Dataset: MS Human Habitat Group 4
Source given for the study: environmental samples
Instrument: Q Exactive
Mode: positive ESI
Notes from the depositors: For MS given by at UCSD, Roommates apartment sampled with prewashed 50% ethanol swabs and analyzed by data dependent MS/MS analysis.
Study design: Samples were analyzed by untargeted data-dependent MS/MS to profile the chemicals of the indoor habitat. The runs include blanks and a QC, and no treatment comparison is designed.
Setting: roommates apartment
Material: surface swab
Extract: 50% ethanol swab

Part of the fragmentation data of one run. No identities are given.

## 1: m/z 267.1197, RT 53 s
m/z: 95.0505 | I: 334
m/z: 99.0448 | I: 211
m/z: 125.0973 | I: 247
m/z: 136.0635 | I: 568
m/z: 138.9829 | I: 146
m/z: 143.1085 | I: 470
m/z: 162.9835 | I: 530
m/z: 167.0722 | I: 300
m/z: 180.9921 | I: 627
m/z: 183.0157 | I: 565
m/z: 203.0255 | I: 558
m/z: 209.0815 | I: 1000
m/z: 221.0356 | I: 274
m/z: 251.0913 | I: 232

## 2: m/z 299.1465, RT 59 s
m/z: 87.0451 | I: 34
m/z: 89.0609 | I: 41
m/z: 95.0502 | I: 31
m/z: 99.0451 | I: 18
m/z: 114.0920 | I: 17
m/z: 125.0972 | I: 18
m/z: 143.1080 | I: 17
m/z: 187.0298 | I: 48
m/z: 203.0240 | I: 25
m/z: 241.1042 | I: 63
m/z: 268.2674 | I: 38
m/z: 281.1071 | I: 23
m/z: 281.1409 | I: 71
m/z: 299.1455 | I: 1000

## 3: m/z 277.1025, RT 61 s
m/z: 81.0712 | I: 73
m/z: 85.0297 | I: 72
m/z: 95.0507 | I: 195
m/z: 99.0453 | I: 84
m/z: 107.0870 | I: 70
m/z: 111.0819 | I: 107
m/z: 123.9654 | I: 79
m/z: 149.0234 | I: 451
m/z: 151.0767 | I: 71
m/z: 179.1089 | I: 66
m/z: 213.9248 | I: 81
m/z: 225.1146 | I: 70
m/z: 259.1197 | I: 1000
m/z: 273.0308 | I: 69

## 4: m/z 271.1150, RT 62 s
m/z: 85.0298 | I: 100
m/z: 95.0503 | I: 86
m/z: 95.0870 | I: 109
m/z: 99.0454 | I: 104
m/z: 109.0664 | I: 110
m/z: 114.0914 | I: 1000
m/z: 123.0448 | I: 94
m/z: 149.0613 | I: 97
m/z: 181.0667 | I: 87
m/z: 227.1784 | I: 123
m/z: 240.2317 | I: 644
m/z: 241.2381 | I: 96
m/z: 253.1089 | I: 101
m/z: 254.2524 | I: 100

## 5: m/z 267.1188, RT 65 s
m/z: 81.0709 | I: 387
m/z: 95.0503 | I: 499
m/z: 95.0865 | I: 222
m/z: 99.0454 | I: 518
m/z: 107.0867 | I: 207
m/z: 109.0661 | I: 434
m/z: 120.0822 | I: 545
m/z: 123.0816 | I: 234
m/z: 136.0629 | I: 354
m/z: 166.0883 | I: 1000
m/z: 167.0711 | I: 275
m/z: 207.1024 | I: 860
m/z: 209.0783 | I: 747
m/z: 244.8894 | I: 209

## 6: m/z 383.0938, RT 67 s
m/z: 85.0292 | I: 61
m/z: 140.0679 | I: 1000
m/z: 151.0767 | I: 59
m/z: 171.7952 | I: 52
m/z: 181.0859 | I: 87
m/z: 185.0418 | I: 747
m/z: 220.0717 | I: 70
m/z: 221.0415 | I: 429
m/z: 221.0811 | I: 276
m/z: 222.0463 | I: 61
m/z: 222.0851 | I: 58
m/z: 225.1121 | I: 182
m/z: 232.1089 | I: 54
m/z: 241.0160 | I: 52

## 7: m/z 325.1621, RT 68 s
m/z: 85.0295 | I: 24
m/z: 87.0449 | I: 17
m/z: 89.0607 | I: 37
m/z: 99.0447 | I: 14
m/z: 139.0407 | I: 18
m/z: 139.0505 | I: 29
m/z: 176.0844 | I: 40
m/z: 194.0951 | I: 63
m/z: 267.1235 | I: 14
m/z: 301.1085 | I: 13
m/z: 307.1241 | I: 15
m/z: 307.1563 | I: 68
m/z: 309.1349 | I: 20
m/z: 325.1608 | I: 1000

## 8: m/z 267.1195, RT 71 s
m/z: 81.0710 | I: 175
m/z: 95.0501 | I: 201
m/z: 95.0868 | I: 329
m/z: 99.0453 | I: 439
m/z: 99.0818 | I: 181
m/z: 109.0660 | I: 397
m/z: 121.0660 | I: 174
m/z: 136.0631 | I: 400
m/z: 207.1024 | I: 410
m/z: 209.0815 | I: 1000
m/z: 245.0108 | I: 653
m/z: 249.1145 | I: 384
m/z: 249.1520 | I: 418
m/z: 251.1299 | I: 340

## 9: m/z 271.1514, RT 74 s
m/z: 95.0501 | I: 150
m/z: 95.0865 | I: 127
m/z: 97.0661 | I: 179
m/z: 99.0455 | I: 218
m/z: 114.0915 | I: 341
m/z: 123.0454 | I: 176
m/z: 125.0605 | I: 140
m/z: 127.0396 | I: 110
m/z: 137.0610 | I: 160
m/z: 147.0461 | I: 166
m/z: 227.1779 | I: 177
m/z: 240.2319 | I: 1000
m/z: 241.2352 | I: 311
m/z: 254.2514 | I: 179

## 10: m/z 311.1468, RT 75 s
m/z: 81.0347 | I: 29
m/z: 89.0609 | I: 28
m/z: 99.0452 | I: 25
m/z: 121.0410 | I: 84
m/z: 139.0396 | I: 47
m/z: 151.0388 | I: 458
m/z: 266.1892 | I: 36
m/z: 268.2671 | I: 24
m/z: 293.1161 | I: 67
m/z: 293.1441 | I: 27
m/z: 295.0859 | I: 51
m/z: 295.1197 | I: 32
m/z: 295.1568 | I: 33
m/z: 311.1454 | I: 1000

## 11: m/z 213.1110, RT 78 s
m/z: 95.0495 | I: 172
m/z: 107.0858 | I: 404
m/z: 109.0650 | I: 277
m/z: 111.0806 | I: 255
m/z: 123.0804 | I: 215
m/z: 131.0854 | I: 180
m/z: 135.0803 | I: 186
m/z: 149.0959 | I: 316
m/z: 151.0753 | I: 545
m/z: 153.0907 | I: 427
m/z: 169.0857 | I: 866
m/z: 177.0908 | I: 345
m/z: 195.1012 | I: 846
m/z: 213.1095 | I: 1000

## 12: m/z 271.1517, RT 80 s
m/z: 95.0504 | I: 48
m/z: 95.0867 | I: 48
m/z: 99.0455 | I: 49
m/z: 109.0660 | I: 42
m/z: 123.0454 | I: 66
m/z: 125.0606 | I: 39
m/z: 147.0451 | I: 42
m/z: 153.0929 | I: 44
m/z: 227.1785 | I: 50
m/z: 240.1262 | I: 56
m/z: 240.2317 | I: 287
m/z: 241.2392 | I: 61
m/z: 254.2519 | I: 53
m/z: 271.1507 | I: 1000

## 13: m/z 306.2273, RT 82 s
m/z: 83.0502 | I: 170
m/z: 85.0297 | I: 264
m/z: 95.0505 | I: 637
m/z: 99.0455 | I: 706
m/z: 103.0397 | I: 165
m/z: 109.0658 | I: 226
m/z: 127.0406 | I: 439
m/z: 135.0814 | I: 154
m/z: 149.0982 | I: 542
m/z: 153.0908 | I: 1000
m/z: 167.1077 | I: 178
m/z: 207.1410 | I: 612
m/z: 225.1518 | I: 985
m/z: 243.1610 | I: 235

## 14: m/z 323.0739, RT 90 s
m/z: 85.0288 | I: 241
m/z: 99.0454 | I: 146
m/z: 120.0818 | I: 75
m/z: 131.0831 | I: 161
m/z: 161.0228 | I: 560
m/z: 181.0493 | I: 362
m/z: 185.0418 | I: 846
m/z: 203.0523 | I: 295
m/z: 265.1080 | I: 73
m/z: 304.1479 | I: 80
m/z: 305.1456 | I: 162
m/z: 307.1215 | I: 78
m/z: 307.1558 | I: 181
m/z: 323.0778 | I: 1000

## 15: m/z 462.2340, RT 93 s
m/z: 135.0820 | I: 78
m/z: 161.0981 | I: 84
m/z: 175.0780 | I: 124
m/z: 175.1141 | I: 64
m/z: 187.1111 | I: 108
m/z: 201.1304 | I: 84
m/z: 203.1096 | I: 128
m/z: 205.0470 | I: 98
m/z: 217.1255 | I: 69
m/z: 229.1217 | I: 106
m/z: 247.1325 | I: 383
m/z: 248.1405 | I: 69
m/z: 265.1430 | I: 1000
m/z: 266.1462 | I: 222

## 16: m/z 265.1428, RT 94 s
m/z: 95.0495 | I: 468
m/z: 119.0856 | I: 542
m/z: 135.0802 | I: 896
m/z: 147.0802 | I: 433
m/z: 159.0802 | I: 465
m/z: 159.1166 | I: 489
m/z: 161.0958 | I: 553
m/z: 165.0908 | I: 586
m/z: 175.0751 | I: 1000
m/z: 175.1112 | I: 537
m/z: 187.1116 | I: 687
m/z: 201.1272 | I: 534
m/z: 203.1063 | I: 763
m/z: 247.1323 | I: 775

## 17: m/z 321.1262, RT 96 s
m/z: 95.0504 | I: 89
m/z: 99.0453 | I: 90
m/z: 123.0448 | I: 60
m/z: 123.0818 | I: 73
m/z: 139.0388 | I: 139
m/z: 165.0923 | I: 37
m/z: 184.1349 | I: 38
m/z: 207.0925 | I: 96
m/z: 223.1346 | I: 40
m/z: 241.1457 | I: 40
m/z: 265.1081 | I: 81
m/z: 303.1410 | I: 1000
m/z: 304.1445 | I: 158
m/z: 305.1416 | I: 173

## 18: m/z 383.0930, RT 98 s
m/z: 85.0294 | I: 13
m/z: 127.0395 | I: 16
m/z: 139.0407 | I: 36
m/z: 140.0696 | I: 28
m/z: 171.1038 | I: 42
m/z: 215.0346 | I: 85
m/z: 223.9794 | I: 13
m/z: 233.0417 | I: 55
m/z: 241.9897 | I: 12
m/z: 246.9924 | I: 44
m/z: 252.1375 | I: 24
m/z: 343.9975 | I: 60
m/z: 365.1627 | I: 13
m/z: 383.0937 | I: 1000

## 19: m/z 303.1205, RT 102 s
m/z: 137.0595 | I: 1000
m/z: 138.0628 | I: 104
m/z: 151.0387 | I: 24

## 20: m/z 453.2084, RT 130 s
m/z: 86.0975 | I: 6
m/z: 123.0440 | I: 25
m/z: 137.0606 | I: 11
m/z: 139.0405 | I: 18
m/z: 165.0560 | I: 6
m/z: 167.0724 | I: 16
m/z: 177.0205 | I: 13
m/z: 177.0555 | I: 6
m/z: 181.0498 | I: 21
m/z: 184.0756 | I: 18
m/z: 273.0789 | I: 17
m/z: 394.2187 | I: 14
m/z: 435.2177 | I: 20
m/z: 453.2088 | I: 1000

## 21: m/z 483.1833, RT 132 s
m/z: 137.0596 | I: 12
m/z: 138.0630 | I: 5
m/z: 184.0755 | I: 6
m/z: 275.0784 | I: 6
m/z: 303.0863 | I: 7
m/z: 335.0937 | I: 6
m/z: 351.1418 | I: 7
m/z: 483.1835 | I: 1000

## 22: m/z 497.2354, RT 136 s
m/z: 123.0459 | I: 10
m/z: 137.0596 | I: 149
m/z: 151.0409 | I: 10
m/z: 181.0496 | I: 20
m/z: 183.0825 | I: 5
m/z: 184.0756 | I: 11
m/z: 185.0805 | I: 23
m/z: 195.1016 | I: 8
m/z: 211.0789 | I: 10
m/z: 267.1607 | I: 13
m/z: 271.0961 | I: 80
m/z: 273.1157 | I: 7
m/z: 479.2497 | I: 10
m/z: 497.2357 | I: 1000

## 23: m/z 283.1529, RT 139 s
m/z: 95.0495 | I: 506
m/z: 99.0444 | I: 332
m/z: 109.0650 | I: 189
m/z: 119.0856 | I: 115
m/z: 123.0805 | I: 143
m/z: 139.0753 | I: 144
m/z: 153.0908 | I: 239
m/z: 165.0908 | I: 137
m/z: 205.1222 | I: 114
m/z: 207.1012 | I: 122
m/z: 225.1104 | I: 193
m/z: 247.1367 | I: 154
m/z: 265.1424 | I: 295
m/z: 283.1562 | I: 1000

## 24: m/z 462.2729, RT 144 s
m/z: 77.0059 | I: 145
m/z: 95.0163 | I: 531
m/z: 121.0317 | I: 83
m/z: 137.0596 | I: 84
m/z: 145.0678 | I: 250
m/z: 147.0470 | I: 1000
m/z: 148.0489 | I: 84
m/z: 165.0575 | I: 127
m/z: 189.0938 | I: 114
m/z: 191.0730 | I: 257
m/z: 192.0751 | I: 39
m/z: 235.0984 | I: 53
m/z: 332.1705 | I: 38
m/z: 409.2246 | I: 72

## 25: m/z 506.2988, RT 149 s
m/z: 77.0059 | I: 158
m/z: 95.0163 | I: 524
m/z: 121.0316 | I: 90
m/z: 145.0678 | I: 231
m/z: 147.0470 | I: 1000
m/z: 148.0481 | I: 80
m/z: 165.0575 | I: 111
m/z: 177.1636 | I: 81
m/z: 181.0493 | I: 61
m/z: 189.0939 | I: 101
m/z: 191.0732 | I: 271
m/z: 235.0993 | I: 60
m/z: 311.1268 | I: 126
m/z: 329.1019 | I: 55

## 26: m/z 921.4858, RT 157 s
m/z: 181.0497 | I: 9
m/z: 921.4862 | I: 1000

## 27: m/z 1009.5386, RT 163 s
m/z: 1009.5386 | I: 1000

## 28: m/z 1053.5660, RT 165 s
m/z: 1053.5645 | I: 1000

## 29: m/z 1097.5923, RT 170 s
m/z: 1097.5903 | I: 1000

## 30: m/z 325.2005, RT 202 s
m/z: 81.0704 | I: 529
m/z: 93.0702 | I: 557
m/z: 95.0859 | I: 758
m/z: 97.0651 | I: 477
m/z: 99.0444 | I: 1000
m/z: 107.0858 | I: 742
m/z: 109.0650 | I: 657
m/z: 119.0855 | I: 486
m/z: 123.0805 | I: 827
m/z: 125.0961 | I: 639
m/z: 127.1118 | I: 481
m/z: 137.0595 | I: 473
m/z: 289.1792 | I: 541
m/z: 325.2039 | I: 656
